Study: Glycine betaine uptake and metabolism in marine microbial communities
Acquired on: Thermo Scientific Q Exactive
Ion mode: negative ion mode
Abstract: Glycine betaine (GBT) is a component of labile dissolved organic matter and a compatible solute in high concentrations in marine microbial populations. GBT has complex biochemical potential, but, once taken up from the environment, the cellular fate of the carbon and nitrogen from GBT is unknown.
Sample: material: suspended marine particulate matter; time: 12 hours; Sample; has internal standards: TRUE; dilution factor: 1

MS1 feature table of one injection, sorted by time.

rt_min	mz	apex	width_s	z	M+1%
16.39	108.019	1.7e5	19	-	-
16.39	131.082	1.7e5	27	-	-
16.39	97.040	1.6e5	9	-	-
16.40	92.024	4.1e5	24	-	-
16.40	111.055	1.8e5	8	-	-
16.40	177.077	1.5e5	8	-	-
16.42	60.870	5.8e5	8	-	-
16.42	227.936	2.1e5	25	-	-
16.42	214.080	1.7e5	27	-	-
16.42	216.089	8.4e4	7	-	-
16.43	171.138	1.3e5	44	-	-
16.43	129.091	1.3e5	17	-	-
16.43	294.877	9.9e4	8	-	-
16.45	173.083	1.4e5	13	-	-
16.45	80.916	9.9e4	7	-	-
16.45	87.019	8.3e4	4	-	-
16.48	214.933	1.8e5	104	-	-
16.50	112.984	1.2e5	27	-	-
16.50	141.000	1.1e5	23	-	-
16.50	412.849	1.1e5	6	-	-
16.51	304.921	1.0e5	13	-	-
16.53	122.035	4.8e5	4	-	-
16.53	121.040	2.1e5	13	-	-
16.53	189.078	2.0e5	12	-	-
16.53	75.993	1.2e5	16	-	-
16.53	100.039	8.0e4	4	-	-
16.54	265.910	1.2e5	8	-	-
16.54	111.019	1.0e5	5	-	-
16.57	60.979	2.8e5	18	-	-
16.57	124.051	2.3e5	16	-	-
16.57	187.062	1.6e5	18	-	-
16.57	196.935	1.2e5	27	-	-
16.57	296.883	1.0e5	8	-	-
16.59	214.080	1.9e5	30	-	-
16.62	76.990	1.8e5	91	-	-
16.62	166.957	1.4e5	79	-	-
16.64	92.049	1.7e5	51	-	-
16.64	288.887	9.5e4	8	-	-
16.64	133.040	9.2e4	8	-	-
16.67	238.949	2.4e5	10	-	-
16.67	286.889	1.9e5	14	-	-
16.67	129.091	1.5e5	26	-	-
16.68	145.051	6.2e5	12	-	-
16.68	202.073	1.7e5	16	-	-
16.68	280.898	1.6e5	28	-	-
16.68	138.019	1.1e5	8	-	-
16.68	277.890	8.3e4	11	-	-
16.70	131.035	5.0e5	4	-	-
16.70	130.040	4.0e5	14	-	-
16.70	120.056	3.6e5	12	-	-
16.70	90.009	2.2e5	6	-	-
16.70	147.067	2.0e5	14	-	-
16.70	339.871	1.7e5	9	-	-
16.70	144.056	1.4e5	12	-	-
16.72	211.917	2.1e5	29	-	-
16.72	327.863	1.8e5	6	-	-
16.72	394.851	1.2e5	13	-	-
16.72	412.849	1.2e5	8	-	-
16.72	294.904	1.1e5	6	-	-
16.72	157.011	1.1e5	22	-	-
16.72	120.971	9.9e4	22	-	-
16.73	111.055	2.5e5	9	-	-
16.73	236.915	1.3e5	9	-	-
16.75	306.885	1.2e5	9	-	-
16.76	60.967	2.2e5	8	-	-
16.76	235.904	1.4e5	23	-	-
16.76	88.003	9.9e4	10	-	-
16.76	164.939	9.3e4	5	-	-
16.79	297.886	1.9e5	46	-	-
16.81	61.017	3.9e5	19	-	-
16.81	304.920	8.7e4	8	-	-
16.84	255.901	1.2e5	25	-	-
16.86	61.036	3.6e5	18	-	-
16.86	105.935	2.0e5	21	-	-
16.86	288.887	1.7e5	14	-	-
16.87	227.939	1.9e5	29	-	-
16.87	289.897	1.5e5	31	-	-
16.89	188.954	2.5e5	188	-	-
16.89	264.900	1.6e5	33	-	-
16.89	286.889	1.4e5	14	-	-
16.89	85.028	1.1e5	8	-	-
16.90	129.055	1.0e5	13	-	-
16.92	90.009	6.3e5	8	-	-
16.92	159.067	5.9e5	4	-	-
16.92	150.066	5.6e5	4	-	-
16.92	133.051	4.9e5	9	-	-
16.92	175.062	4.9e5	10	-	-
16.92	162.066	4.4e5	7	-	-
16.92	123.055	4.3e5	4	-	-
16.92	124.051	4.3e5	7	-	-
16.92	107.024	4.2e5	6	-	-
16.92	110.035	4.0e5	9	-	-
16.92	177.077	3.7e5	6	-	-
16.92	95.024	3.5e5	10	-	-
16.92	146.071	2.7e5	8	-	-
16.92	133.040	2.4e5	4	-	-
16.92	144.056	2.4e5	10	-	-
16.92	97.040	2.3e5	10	-	-
16.92	137.035	2.0e5	8	-	-
16.92	339.871	1.5e5	8	-	-
16.92	99.019	1.5e5	9	-	-
16.92	203.928	1.4e5	13	-	-
16.98	120.971	9.6e4	9	-	-
17.02	244.904	2.9e5	72	-	-
17.03	330.871	1.2e5	13	-	-
17.03	96.008	1.0e5	9	-	-
17.05	312.902	2.0e5	40	-	-
17.06	206.952	1.0e5	8	-	-
17.08	60.978	2.4e5	14	-	-
17.10	327.863	1.2e5	11	-	-
17.11	223.925	1.5e5	8	-	-
17.11	196.935	1.3e5	17	-	-
17.14	75.993	1.7e5	39	-	-
17.14	304.921	1.2e5	11	-	-
17.16	256.911	2.8e5	13	-	-
17.17	60.967	3.5e5	9	-	-
17.19	140.965	3.8e5	199	-	-
17.19	346.877	2.3e5	57	-	-
17.19	289.897	1.6e5	16	-	-
17.19	88.003	1.1e5	12	-	-
17.21	61.027	3.3e5	25	-	-
17.21	171.138	1.3e5	21	-	-
17.24	227.936	2.1e5	32	-	-
17.24	125.035	1.4e5	13	-	-
17.24	339.871	1.2e5	32	-	-
17.24	100.039	1.0e5	7	-	-
17.26	213.073	1.9e5	12	-	-
17.26	116.933	9.2e4	17	-	-
17.27	272.924	1.5e5	91	-	-
17.27	60.974	1.5e5	17	-	-
17.27	85.028	1.3e5	13	-	-
17.29	157.011	1.1e5	12	-	-
17.29	141.000	9.0e4	10	-	-
17.32	61.036	3.1e5	48	-	-
17.32	108.019	2.5e5	8	-	-
17.32	99.019	2.1e5	8	-	-
17.32	93.008	1.9e5	10	-	-
17.32	177.077	1.7e5	9	-	-
17.32	216.089	1.5e5	9	-	-
17.32	300.894	1.4e5	9	-	-
17.32	116.024	1.1e5	9	-	-
17.35	130.040	6.3e5	11	-	-
17.35	134.035	6.3e5	5	-	-
17.35	171.067	5.9e5	7	-	-
17.35	159.067	5.3e5	5	-	-
17.35	133.051	5.1e5	10	-	-
17.35	122.035	4.2e5	7	-	-
17.35	175.062	3.4e5	8	-	-
17.35	144.056	3.3e5	9	-	-
17.35	187.062	3.1e5	9	-	-
17.35	90.009	2.9e5	9	-	-
17.35	173.046	2.8e5	13	-	-
17.35	160.051	2.7e5	9	-	-
17.35	202.073	2.6e5	8	-	-
17.35	198.078	2.6e5	13	-	-
17.35	172.062	2.3e5	13	-	-
17.35	190.073	2.1e5	9	-	-
17.35	173.083	1.9e5	8	-	-
17.35	137.035	1.9e5	7	-	-
17.35	152.046	1.6e5	8	-	-
17.35	97.040	1.4e5	7	-	-
17.37	163.062	5.8e5	12	-	-
17.38	412.849	1.1e5	24	-	-
17.40	114.935	2.0e5	90	-	-
17.41	253.903	1.7e5	6	-	-
17.41	203.928	1.3e5	15	-	-
17.45	92.049	1.7e5	18	-	-
17.45	285.878	8.2e4	7	-	-
17.46	206.952	1.0e5	11	-	-
17.46	222.930	1.0e5	8	-	-
17.48	61.998	1.9e5	8	-	-
17.52	90.009	2.5e5	9	-	-
17.52	146.035	1.2e5	9	-	-
17.52	152.046	9.3e4	8	-	-
17.54	131.035	5.4e5	7	-	-
17.54	159.067	3.0e5	10	-	-
17.54	137.035	2.1e5	9	-	-
17.54	108.019	2.0e5	9	-	-
17.54	111.055	1.9e5	11	-	-
17.54	72.008	1.6e5	14	-	-
17.54	177.077	1.4e5	6	-	-
17.54	201.078	1.4e5	7	-	-
17.54	173.083	1.3e5	5	-	-
17.54	190.073	1.3e5	7	-	-
17.54	150.030	9.3e4	8	-	-
17.56	129.091	1.4e5	50	-	-
17.56	150.958	8.5e4	9	-	-
17.57	137.940	2.3e5	72	-	-
17.57	236.915	1.5e5	42	-	-
17.57	330.872	1.3e5	7	-	-
17.57	286.889	1.0e5	15	-	-
17.60	60.957	3.2e5	86	-	-
17.60	277.889	1.2e5	11	-	-
17.60	115.003	1.0e5	8	-	-
17.62	61.027	3.2e5	13	-	-
17.62	146.024	1.1e5	4	-	-
17.62	109.941	9.0e4	9	-	-
17.63	120.971	1.4e5	22	-	-
17.63	196.935	1.2e5	12	-	-
17.63	223.925	8.4e4	6	-	-
